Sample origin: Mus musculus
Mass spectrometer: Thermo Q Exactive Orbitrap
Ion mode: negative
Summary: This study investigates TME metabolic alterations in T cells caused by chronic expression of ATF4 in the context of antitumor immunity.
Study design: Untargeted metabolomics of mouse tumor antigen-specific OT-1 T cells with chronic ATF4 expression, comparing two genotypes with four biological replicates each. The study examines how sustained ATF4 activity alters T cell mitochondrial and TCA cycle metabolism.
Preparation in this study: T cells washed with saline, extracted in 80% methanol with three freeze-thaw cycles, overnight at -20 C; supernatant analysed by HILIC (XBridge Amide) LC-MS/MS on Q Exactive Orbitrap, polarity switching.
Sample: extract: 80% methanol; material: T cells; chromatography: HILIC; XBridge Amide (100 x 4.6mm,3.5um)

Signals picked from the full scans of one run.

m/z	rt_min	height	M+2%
69.0094	8.56	3.3e4	-
138.0276	8.56	3.2e4	-
89.0338	8.58	1.8e5	-
362.1063	8.58	1.6e5	-
197.9398	8.58	1.6e5	-
180.0778	8.58	4.9e4	-
120.0665	8.58	4.1e4	-
60.0196	8.58	3.7e4	-
123.8623	8.58	3.4e4	-
124.0025	8.61	1.9e5	-
129.0511	8.61	1.1e5	-
167.0480	8.61	8.9e4	-
419.1709	8.61	7.4e4	-
118.0760	8.61	6.6e4	-
335.0682	8.61	4.2e4	-
165.0784	8.61	3.7e4	-
208.0059	8.61	3.1e4	-
89.0149	8.64	2.0e5	-
181.9660	8.64	1.8e5	-
167.0350	8.64	8.8e4	-
199.9369	8.64	7.0e4	-
325.0946	8.64	6.8e4	-
317.1089	8.64	6.6e4	-
190.0506	8.64	5.5e4	-
116.0573	8.64	4.2e4	-
128.0190	8.64	3.8e4	-
160.9115	8.64	3.7e4	-
303.9874	8.64	3.3e4	-
139.0512	8.67	1.5e5	-
130.0707	8.67	1.4e5	-
79.9570	8.67	1.3e5	-
143.0713	8.67	1.1e5	-
123.9917	8.67	5.9e4	-
182.0571	8.67	4.4e4	-
303.0832	8.67	3.5e4	-
62.0213	8.67	3.3e4	-
203.0559	8.67	3.2e4	-
271.0037	8.69	3.4e5	-
130.0982	8.69	1.2e5	-
130.0693	8.69	1.0e5	-
124.0439	8.69	9.4e4	-
125.0044	8.69	7.2e4	-
149.0468	8.69	6.9e4	-
124.0169	8.69	6.7e4	-
499.0511	8.69	6.0e4	-
243.0984	8.69	5.8e4	-
213.0879	8.69	4.8e4	-
169.0983	8.69	4.5e4	-
129.9336	8.69	4.1e4	-
203.1037	8.69	4.1e4	-
288.9743	8.69	3.8e4	-
411.9925	8.69	3.8e4	-
221.9842	8.72	4.0e5	-
206.0103	8.72	3.9e5	-
286.9777	8.72	3.6e5	-
125.0068	8.72	2.4e5	-
116.0755	8.72	1.8e5	-
127.0401	8.72	8.6e4	-
90.0307	8.72	7.6e4	-
173.0455	8.72	6.5e4	-
433.9747	8.72	5.7e4	-
537.0064	8.72	5.1e4	-
574.9632	8.72	4.6e4	-
521.0318	8.72	3.9e4	-
157.0699	8.72	3.4e4	-
124.0028	8.75	2.6e5	-
124.0036	8.75	1.8e5	-
123.9702	8.75	1.2e5	-
124.0449	8.75	8.0e4	-
130.1080	8.75	6.0e4	-
130.0998	8.75	4.8e4	-
90.0299	8.75	4.6e4	-
231.1347	8.75	3.8e4	-
267.2325	8.75	3.3e4	-
219.0515	8.75	2.9e4	-
207.0509	8.75	2.9e4	-
89.0479	8.78	2.7e5	-
89.0343	8.78	1.6e5	-
116.0675	8.78	1.6e5	-
371.1368	8.78	9.3e4	-
119.0303	8.78	7.8e4	-
130.0657	8.78	7.4e4	-
192.0335	8.78	7.1e4	-
295.1400	8.78	4.3e4	-
128.0717	8.81	4.0e5	-
89.0019	8.81	3.7e5	-
130.0472	8.81	2.5e5	-
116.0382	8.81	7.1e4	-
114.0231	8.81	3.3e4	-
131.0629	8.81	2.9e4	-
129.7774	8.81	2.8e4	-
245.0429	8.83	2.9e5	-
241.0927	8.83	2.0e5	-
185.0819	8.83	8.0e4	-
244.0669	8.83	5.7e4	-
125.0243	8.83	5.4e4	-
138.0561	8.83	4.0e4	-
120.0383	8.86	5.2e5	-
144.0454	8.86	3.3e5	-
196.0589	8.86	1.8e5	-
